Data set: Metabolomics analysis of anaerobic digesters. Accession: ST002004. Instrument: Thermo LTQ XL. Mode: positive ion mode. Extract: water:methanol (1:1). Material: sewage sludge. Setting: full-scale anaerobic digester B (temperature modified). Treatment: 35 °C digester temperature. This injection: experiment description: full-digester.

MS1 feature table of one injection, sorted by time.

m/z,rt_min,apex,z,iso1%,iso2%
88.075,0.05,3.7e5,-,-,-
60.044,0.09,3.6e5,-,-,-
59.060,0.09,3.1e5,-,-,-
397.294,0.09,9.0e3,-,-,-
325.073,0.11,1.1e4,-,-,-
59.060,0.16,3.2e5,-,-,-
286.107,0.17,1.4e4,-,-,-
79.988,0.17,8.7e3,-,-,-
124.087,0.19,8.7e3,-,-,-
59.060,0.22,3.2e5,-,-,-
60.044,0.24,3.6e5,-,-,-
88.075,0.24,3.4e5,-,-,-
288.118,0.25,8.6e3,-,-,-
111.066,0.27,1.9e4,-,-,-
242.284,0.27,1.0e4,-,-,-
96.921,0.27,9.1e3,-,-,-
118.086,0.30,1.2e4,-,-,-
146.980,0.32,2.9e4,-,-,-
248.021,0.32,1.4e4,-,-,-
149.004,0.32,9.4e3,-,-,-
144.982,0.33,9.2e4,-,-,-
133.027,0.33,2.8e4,-,-,-
292.905,0.33,1.0e4,-,-,-
120.966,0.33,8.2e3,-,-,-
152.959,0.35,1.2e4,-,-,-
336.310,0.38,2.3e4,-,-,-
358.240,0.40,4.0e5,1,11,2
269.106,0.41,1.2e4,-,-,-
365.154,0.41,1.0e4,-,-,-
316.193,0.43,1.4e5,1,12,4
351.138,0.43,1.0e4,-,-,-
356.225,0.43,9.0e3,-,-,-
424.362,0.44,2.7e4,-,-,-
342.209,0.44,1.4e4,-,-,-
328.194,0.44,1.2e4,-,-,-
60.044,0.46,3.2e5,-,-,-
180.976,0.47,1.4e4,-,-,-
468.388,0.49,2.9e4,1,22,-
262.929,0.49,1.8e4,-,-,-
198.922,0.49,1.2e4,-,-,-
620.490,0.49,1.1e4,-,-,-
64.015,0.50,3.7e5,-,-,-
294.209,0.50,1.5e4,-,-,-
338.272,0.50,9.8e3,-,-,-
322.240,0.50,8.7e3,-,-,-
88.075,0.52,1.8e5,-,-,-
268.103,0.52,1.5e5,1,7,-
260.933,0.54,1.3e5,-,-,-
427.377,0.54,2.2e4,1,42,-
324.256,0.54,1.7e4,-,-,-
540.446,0.54,1.5e4,-,-,-
279.956,0.54,9.4e3,-,-,-
59.060,0.55,1.8e5,-,-,-
512.414,0.55,3.0e4,1,25,-
391.284,0.55,1.3e4,-,-,-
403.274,0.55,1.2e4,-,-,-
310.241,0.57,2.0e4,-,-,-
296.225,0.57,1.4e4,-,-,-
356.243,0.57,9.1e3,-,-,-
270.279,0.58,3.3e5,1,11,-
254.153,0.58,7.7e4,-,-,-
375.346,0.58,3.1e4,-,-,-
392.373,0.58,1.4e4,-,-,-
88.075,0.60,1.8e5,-,-,-
361.331,0.60,1.2e5,1,17,-
378.357,0.60,8.2e4,1,15,-
436.399,0.60,2.7e4,1,34,-
399.250,0.60,2.6e4,1,19,-
556.441,0.60,2.4e4,-,-,-
450.414,0.60,1.7e4,-,-,-
275.258,0.60,1.6e4,-,-,-
393.285,0.60,1.6e4,-,-,-
242.143,0.60,1.5e4,-,-,-
267.171,0.60,1.4e4,-,-,-
372.274,0.60,1.2e4,-,-,-
371.255,0.60,1.1e4,-,-,-
568.426,0.60,1.0e4,-,-,-
430.243,0.60,9.6e3,-,-,-
227.128,0.60,9.6e3,-,-,-
245.132,0.60,8.4e3,-,-,-
350.326,0.61,2.3e5,1,15,-
319.284,0.61,1.7e5,1,14,-
391.341,0.61,1.5e5,1,23,-
408.368,0.61,1.3e5,1,21,-
364.342,0.61,7.8e4,1,20,-
347.315,0.61,7.5e4,1,16,-
405.357,0.61,5.3e4,1,24,-
494.441,0.61,3.3e4,1,28,-
419.373,0.61,2.5e4,-,-,-
338.341,0.61,1.9e4,-,-,-
312.159,0.61,1.7e4,-,-,-
394.206,0.61,1.5e4,-,-,-
355.281,0.61,1.1e4,-,-,-
508.456,0.61,1.1e4,-,-,-
429.297,0.61,9.3e3,-,-,-
377.326,0.63,9.5e4,1,19,-
480.425,0.63,7.7e4,1,24,-
422.383,0.63,7.3e4,1,19,-
308.170,0.63,3.1e4,-,-,-
245.988,0.63,2.6e4,-,-,-
291.143,0.63,1.9e4,-,-,-
314.175,0.63,1.4e4,-,-,-
344.197,0.63,1.1e4,-,-,-
322.186,0.63,9.5e3,-,-,-
150.127,0.63,8.9e3,-,-,-
88.075,0.64,1.5e5,-,-,-
336.310,0.64,1.3e5,1,17,-
466.409,0.64,1.2e5,1,25,-
151.096,0.64,1.9e4,-,-,-
473.263,0.64,1.6e4,-,-,-
249.206,0.64,1.3e4,-,-,-
322.295,0.64,1.2e4,-,-,-
360.982,0.64,1.1e4,-,-,-
432.238,0.66,2.8e5,1,19,-
415.211,0.66,2.6e5,1,17,-
524.451,0.66,9.4e4,1,22,-
394.352,0.66,9.2e4,1,22,-
538.467,0.66,4.4e4,1,30,-
228.961,0.66,3.1e4,-,-,-
357.311,0.66,2.8e4,-,-,-
293.105,0.66,2.5e4,-,-,-
133.027,0.66,2.3e4,-,-,-
308.279,0.66,2.2e4,-,-,-
291.253,0.66,1.6e4,-,-,-
235.154,0.66,1.5e4,-,-,-
502.279,0.66,1.4e4,-,-,-
552.481,0.66,1.3e4,1,44,-
600.466,0.66,1.2e4,-,-,-
209.153,0.66,1.1e4,-,-,-
449.382,0.66,9.1e3,-,-,-
453.166,0.66,8.2e3,-,-,-
64.015,0.67,3.6e5,-,-,-
596.508,0.67,5.3e4,-,-,-
445.233,0.67,3.2e4,1,33,-
583.496,0.67,1.9e4,-,-,-
425.135,0.67,1.8e4,-,-,-
474.248,0.67,1.7e4,-,-,-
369.169,0.67,1.3e4,-,-,-
291.216,0.67,1.2e4,-,-,-
276.180,0.67,1.1e4,-,-,-
216.159,0.67,1.0e4,-,-,-
293.196,0.67,1.0e4,-,-,-
233.175,0.67,1.0e4,-,-,-
308.201,0.67,1.0e4,-,-,-
267.122,0.67,9.2e3,-,-,-
397.294,0.67,8.8e3,-,-,-
334.223,0.67,8.7e3,-,-,-
349.294,0.67,8.6e3,-,-,-
105.069,0.67,8.4e3,-,-,-
380.337,0.69,8.6e4,1,25,-
363.310,0.69,3.9e4,1,30,-
654.552,0.69,2.5e4,1,45,-
712.593,0.69,2.2e4,1,43,-
366.285,0.69,1.8e4,-,-,-
368.264,0.69,1.4e4,-,-,-
584.561,0.69,1.3e4,-,-,-
610.524,0.69,1.3e4,-,-,-
570.545,0.69,1.2e4,-,-,-
298.274,0.69,1.0e4,-,-,-
305.268,0.69,9.6e3,-,-,-
366.321,0.69,9.1e3,-,-,-
228.195,0.70,8.1e4,-,-,-
258.242,0.70,6.5e4,1,14,-
640.535,0.70,2.0e4,-,-,-
453.397,0.70,1.9e4,-,-,-
424.327,0.70,1.9e4,-,-,-
352.305,0.70,1.7e4,-,-,-
272.128,0.70,1.6e4,-,-,-
235.190,0.70,1.4e4,-,-,-
488.335,0.70,1.3e4,-,-,-
510.435,0.72,9.3e4,1,26,-
582.492,0.72,4.2e4,-,-,-
237.102,0.72,2.8e4,-,-,-
482.367,0.72,2.2e4,-,-,-
214.180,0.72,2.0e4,-,-,-
243.170,0.72,1.5e4,-,-,-
770.635,0.72,1.2e4,-,-,-
408.931,0.72,1.2e4,-,-,-
286.274,0.72,1.1e4,-,-,-
207.159,0.74,9.4e4,-,-,-
277.960,0.74,4.6e4,-,-,-
626.519,0.74,4.0e4,1,31,-
314.138,0.74,2.8e4,-,-,-
540.409,0.74,2.4e4,-,-,-
279.216,0.74,2.2e4,-,-,-
224.185,0.74,1.9e4,-,-,-
370.331,0.74,1.4e4,-,-,-
182.948,0.74,1.3e4,-,-,-
597.512,0.74,1.0e4,-,-,-
276.196,0.74,9.0e3,-,-,-
438.378,0.75,9.9e4,1,23,-
452.394,0.75,8.8e4,-,-,-
568.477,0.75,7.1e4,1,30,-
231.159,0.75,5.1e4,-,-,-
249.169,0.75,3.2e4,-,-,-
191.127,0.75,1.8e4,-,-,-
287.058,0.75,1.7e4,-,-,-
271.151,0.75,1.6e4,-,-,-
344.316,0.75,1.4e4,-,-,-
208.154,0.75,1.3e4,-,-,-
244.227,0.75,1.2e4,-,-,-
424.363,0.77,1.8e5,1,23,-
490.352,0.77,1.0e5,1,31,-
324.238,0.77,5.9e4,-,-,-
159.043,0.77,2.6e4,-,-,-
142.016,0.77,2.0e4,-,-,-
714.537,0.77,1.7e4,-,-,-
295.121,0.77,1.6e4,-,-,-
289.200,0.77,1.5e4,-,-,-
115.075,0.77,1.4e4,-,-,-
266.196,0.77,1.3e4,-,-,-
227.164,0.77,1.1e4,-,-,-
144.982,0.78,3.1e5,1,2,34
88.075,0.78,1.9e5,-,-,-
502.373,0.78,8.7e4,-,-,-
382.280,0.78,6.4e4,-,-,-
316.284,0.78,3.2e4,-,-,-
670.546,0.78,3.1e4,-,-,-
396.332,0.78,2.8e4,-,-,-
81.987,0.78,2.5e4,-,-,-
286.237,0.78,1.9e4,-,-,-
309.227,0.80,2.6e5,-,-,-
468.389,0.80,1.4e5,-,-,-
288.253,0.80,1.3e5,-,-,-
482.404,0.80,1.1e5,-,-,-
554.462,0.80,9.1e4,-,-,-
496.420,0.80,9.1e4,-,-,-
598.488,0.80,7.7e4,-,-,-
612.503,0.80,7.3e4,-,-,-
440.321,0.80,4.9e4,-,-,-
546.399,0.80,4.6e4,-,-,-
273.167,0.80,3.9e4,-,-,-
730.532,0.80,1.5e4,-,-,-
193.143,0.81,2.2e5,-,-,-
500.378,0.81,1.6e5,-,-,-
616.462,0.81,1.2e5,-,-,-
442.337,0.81,1.1e5,-,-,-
512.415,0.81,1.1e5,-,-,-
558.420,0.81,1.1e5,-,-,-
295.226,0.81,9.5e4,-,-,-
570.456,0.81,9.0e4,-,-,-
297.242,0.81,8.6e4,-,-,-
526.430,0.81,8.1e4,-,-,-
367.269,0.81,7.9e4,-,-,-
491.373,0.81,7.8e4,-,-,-
642.515,0.81,5.7e4,-,-,-
287.116,0.81,5.2e4,-,-,-
584.472,0.81,5.1e4,-,-,-
540.446,0.81,5.0e4,-,-,-
498.363,0.81,5.0e4,1,50,-
557.411,0.81,4.3e4,-,-,-
571.428,0.81,3.1e4,-,-,-
115.075,0.81,2.1e4,-,-,-
331.208,0.81,2.0e4,-,-,-
111.066,0.81,1.2e4,-,-,-
515.243,0.83,9.0e4,-,-,-
114.091,0.83,8.7e4,-,-,-
556.442,0.83,8.0e4,-,-,-
614.483,0.83,6.0e4,-,-,-
507.368,0.83,5.6e4,-,-,-
644.494,0.83,4.9e4,-,-,-
356.264,0.83,4.6e4,-,-,-
585.425,0.83,4.3e4,-,-,-
400.290,0.83,4.2e4,-,-,-
615.453,0.83,3.9e4,-,-,-
281.195,0.83,3.5e4,-,-,-
614.447,0.83,3.4e4,-,-,-
244.190,0.83,3.3e4,-,-,-
414.306,0.83,2.6e4,-,-,-
66.149,0.83,2.5e4,-,-,-
645.465,0.83,2.4e4,-,-,-
492.364,0.83,2.2e4,-,-,-
347.203,0.83,2.0e4,-,-,-
445.235,0.83,1.8e4,-,-,-
268.096,0.83,1.6e4,-,-,-
286.273,0.84,1.7e5,1,11,-
328.321,0.84,5.1e4,-,-,-
324.069,0.84,4.4e4,-,-,-
527.383,0.84,3.0e4,-,-,-
246.206,0.84,2.4e4,-,-,-
256.263,0.84,2.1e4,-,-,-
609.436,0.84,1.8e4,-,-,-
118.086,0.84,1.6e4,-,-,-
242.175,0.84,1.1e4,-,-,-
60.044,0.85,4.1e5,-,-,-
287.116,0.85,6.1e4,-,-,-
556.404,0.85,4.1e4,-,-,-
386.274,0.85,2.3e4,-,-,-
559.391,0.85,2.1e4,-,-,-
631.448,0.85,1.8e4,-,-,-
140.001,0.85,1.3e4,-,-,-
624.440,0.85,1.3e4,-,-,-
194.692,0.85,9.8e3,-,-,-
406.202,0.87,1.4e5,1,32,-
326.378,0.87,1.1e5,1,20,-
290.268,0.87,4.5e4,-,-,-
224.186,0.87,9.1e3,-,-,-
101.071,0.88,3.8e4,-,-,-
316.211,0.88,2.1e4,-,-,-
385.264,0.88,9.1e3,-,-,-
123.091,0.90,8.6e4,-,-,-
179.040,0.90,1.5e4,-,-,-
304.299,0.91,2.4e5,1,20,-
242.284,0.91,1.1e5,1,16,-
332.331,0.93,2.4e4,-,-,-
124.086,0.93,2.3e4,-,-,-
356.388,0.93,1.5e4,-,-,-
270.315,0.94,2.3e4,-,-,-
358.368,0.94,1.6e4,-,-,-
287.116,0.96,3.1e4,-,-,-
333.300,0.96,1.3e4,-,-,-
227.175,0.97,2.1e4,-,-,-
330.336,0.97,1.7e4,-,-,-
302.305,0.99,2.1e4,-,-,-
372.347,0.99,9.1e3,-,-,-
74.096,1.00,6.1e4,-,-,-
165.113,1.00,1.9e4,-,-,-
466.410,1.00,9.8e3,-,-,-
81.044,1.00,9.7e3,-,-,-
88.063,1.00,9.4e3,-,-,-
81.987,1.00,8.6e3,-,-,-
114.091,1.03,2.4e4,-,-,-
234.040,1.03,1.0e4,-,-,-
707.075,1.05,2.5e4,-,-,-
387.179,1.05,1.1e4,-,-,-
452.393,1.06,1.5e4,-,-,-
424.362,1.06,1.1e4,-,-,-
223.153,1.08,1.1e4,-,-,-
89.059,1.10,1.4e4,-,-,-
88.063,1.13,1.5e4,-,-,-
243.097,1.13,1.1e4,-,-,-
118.086,1.13,1.0e4,-,-,-
230.046,1.14,1.4e4,-,-,-
173.078,1.14,1.2e4,-,-,-
81.044,1.14,9.3e3,-,-,-
151.096,1.17,1.3e5,-,-,-
287.116,1.19,2.1e4,-,-,-
101.071,1.19,1.6e4,-,-,-
358.367,1.19,8.6e3,-,-,-
340.047,1.20,5.6e4,-,-,-
127.050,1.20,8.6e3,-,-,-
279.159,1.23,1.3e4,-,-,-
356.264,1.23,1.2e4,-,-,-
59.060,1.25,3.5e5,-,-,-
193.143,1.25,8.5e3,-,-,-
209.138,1.28,1.4e4,-,-,-
165.113,1.29,1.1e4,-,-,-
64.015,1.34,2.1e5,-,-,-
711.069,1.34,1.7e5,-,-,-
217.104,1.34,7.5e4,-,-,-
719.058,1.34,3.9e4,-,-,-
283.049,1.34,3.8e4,-,-,-
207.159,1.34,1.6e4,-,-,-
721.054,1.34,1.6e4,-,-,-
394.352,1.34,1.5e4,-,-,-
289.040,1.34,1.3e4,-,-,-
714.063,1.34,1.2e4,-,-,-
285.031,1.34,1.1e4,-,-,-
268.175,1.34,9.8e3,-,-,-
71.037,1.34,8.7e3,-,-,-
131.070,1.34,8.6e3,-,-,-
168.122,1.35,6.6e4,-,-,-
285.046,1.35,6.3e4,-,-,-
342.044,1.35,2.3e4,-,-,-
196.066,1.35,9.6e3,-,-,-
400.290,1.35,9.3e3,-,-,-
151.096,1.37,1.4e5,1,5,-
166.107,1.37,1.6e4,-,-,-
105.090,1.37,9.5e3,-,-,-
377.326,1.37,8.4e3,-,-,-
713.066,1.38,2.0e5,-,-,-
177.043,1.38,1.5e5,-,-,-
179.040,1.38,1.3e5,-,-,-
717.060,1.38,1.0e5,-,-,-
709.072,1.38,8.9e4,-,-,-
83.060,1.38,5.3e4,-,-,-
458.346,1.38,4.3e4,-,-,-
89.059,1.38,3.9e4,1,12,-
336.053,1.38,3.5e4,-,-,-
114.091,1.38,2.0e4,-,-,-
716.060,1.38,1.4e4,-,-,-
81.987,1.38,1.1e4,-,-,-
245.076,1.40,1.0e4,-,-,-
212.149,1.41,8.6e4,-,-,-
267.180,1.41,8.7e3,-,-,-
526.430,1.43,1.6e4,-,-,-
87.044,1.44,1.0e4,-,-,-
715.063,1.46,1.5e5,-,-,-
306.263,1.46,2.2e4,-,-,-
232.043,1.46,2.0e4,-,-,-
165.113,1.46,1.3e4,-,-,-
660.046,1.47,8.4e3,-,-,-
196.125,1.49,3.2e4,-,-,-
133.085,1.52,3.6e4,-,-,-
503.375,1.53,1.3e4,-,-,-
175.096,1.55,2.0e5,1,7,-
210.133,1.55,8.4e4,1,10,-
459.350,1.55,1.3e4,-,-,-
177.111,1.55,1.1e4,-,-,-
60.044,1.58,2.3e5,-,-,-
